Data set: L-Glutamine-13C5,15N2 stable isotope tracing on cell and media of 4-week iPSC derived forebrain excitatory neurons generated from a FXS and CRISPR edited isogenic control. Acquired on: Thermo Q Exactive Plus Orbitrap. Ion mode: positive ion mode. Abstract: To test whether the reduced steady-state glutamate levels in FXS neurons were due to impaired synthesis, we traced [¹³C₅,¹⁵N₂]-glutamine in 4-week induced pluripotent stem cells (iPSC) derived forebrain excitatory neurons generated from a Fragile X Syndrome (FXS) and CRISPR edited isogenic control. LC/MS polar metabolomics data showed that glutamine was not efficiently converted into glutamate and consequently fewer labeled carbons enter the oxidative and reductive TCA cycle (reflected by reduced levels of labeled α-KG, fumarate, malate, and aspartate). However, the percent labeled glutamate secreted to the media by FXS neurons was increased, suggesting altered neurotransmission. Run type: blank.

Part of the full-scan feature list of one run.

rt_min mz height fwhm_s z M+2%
8.51 245.101 8.6e4 35 - -
8.51 165.102 8.5e4 59 - -
8.51 281.099 8.2e4 9 - -
8.51 253.023 8.2e4 11 - -
8.51 275.103 7.5e4 23 - -
8.51 158.077 5.8e4 14 - -
8.51 174.087 5.7e4 20 - -
8.54 156.083 5.3e5 22 - -
8.54 271.126 3.4e5 13 - -
8.54 367.164 2.2e5 14 - -
8.54 269.022 1.8e5 12 - -
8.54 377.185 1.5e5 20 - -
8.54 110.075 1.4e5 12 - -
8.54 156.138 1.2e5 52 - -
8.54 460.232 1.2e5 9 - -
8.54 171.088 9.4e4 25 - -
8.54 160.181 8.9e4 32 - -
8.54 219.134 7.8e4 10 - -
8.54 140.038 6.9e4 71 - -
8.54 183.113 5.9e4 67 - -
8.54 150.091 5.6e4 10 - -
8.54 330.119 5.4e4 7 - -
8.56 213.123 3.6e5 14 - -
8.56 231.134 3.6e5 13 - -
8.56 156.082 3.6e5 12 - -
8.56 156.087 1.6e5 10 - -
8.56 156.062 1.5e5 12 - -
8.56 214.067 1.1e5 9 - -
8.56 117.066 1.0e5 23 - -
8.56 471.161 8.5e4 17 - -
8.56 101.060 7.8e4 69 - -
8.56 184.027 7.0e4 10 - -
8.56 180.138 5.7e4 25 - -
8.56 324.217 5.4e4 17 - -
8.56 285.124 5.2e4 22 - -
8.59 76.040 9.4e5 12 - -
8.59 150.014 9.0e5 16 - -
8.59 88.040 7.9e5 10 - -
8.59 244.098 7.5e5 46 - -
8.59 153.077 6.8e5 12 - -
8.59 156.070 5.8e5 16 - -
8.59 150.055 3.8e5 166 - -
8.59 235.080 3.3e5 26 - -
8.59 198.038 2.9e5 10 - -
8.59 233.062 2.6e5 12 - -
8.59 411.197 2.1e5 12 - -
8.59 156.085 1.6e5 23 - -
8.59 305.146 1.3e5 13 - -
8.59 203.052 1.3e5 17 - -
8.59 303.068 1.3e5 10 - -
8.59 290.066 1.1e5 9 - -
8.59 153.071 1.1e5 7 - -
8.59 271.021 1.1e5 9 - -
8.59 274.088 1.0e5 12 - -
8.59 382.068 9.8e4 10 - -
8.59 275.160 9.7e4 51 - -
8.59 244.078 9.7e4 12 - -
8.59 156.014 8.8e4 12 - -
8.59 265.139 8.5e4 13 - -
8.59 228.171 8.1e4 55 - -
8.59 212.085 7.8e4 62 - -
8.59 110.057 6.9e4 10 - -
8.59 317.039 5.7e4 9 - -
8.61 255.044 2.5e5 14 - -
8.61 277.038 2.1e5 13 - -
8.61 575.266 1.8e5 20 - -
8.61 445.165 1.4e5 14 - -
8.61 281.086 1.3e5 10 - -
8.61 110.068 1.2e5 16 - -
8.61 118.061 1.1e5 9 - -
8.61 110.076 1.0e5 10 - -
8.61 183.078 1.0e5 48 - -
8.61 132.066 1.0e5 26 - -
8.61 167.154 9.1e4 74 - -
8.61 112.112 7.9e4 88 - -
8.61 405.199 7.5e4 42 - -
8.61 133.080 6.1e4 45 - -
8.61 380.095 5.3e4 16 - -
8.63 114.092 9.7e5 7 - -
8.63 364.121 3.1e5 27 - -
8.63 175.108 2.2e5 13 - -
8.63 210.072 1.3e5 19 - -
8.63 165.988 7.9e4 12 - -
8.63 156.056 7.6e4 20 - -
8.63 342.139 5.2e4 17 - -
8.66 126.055 6.1e5 264 - -
8.66 89.108 3.3e5 90 - -
8.66 200.041 1.7e5 51 - -
8.66 252.048 1.6e5 25 - -
8.66 184.073 1.1e5 20 - -
8.66 127.123 7.7e4 58 - -
8.66 582.273 7.0e4 45 - -
8.66 150.103 4.3e4 13 - -
8.68 455.185 1.9e5 22 - -
8.68 271.143 1.0e5 35 - -
8.68 140.071 8.7e4 94 - -
8.68 202.098 7.3e4 17 - -
8.68 200.165 7.0e4 12 - -
8.68 209.038 5.7e4 6 - -
8.68 337.172 5.6e4 14 - -
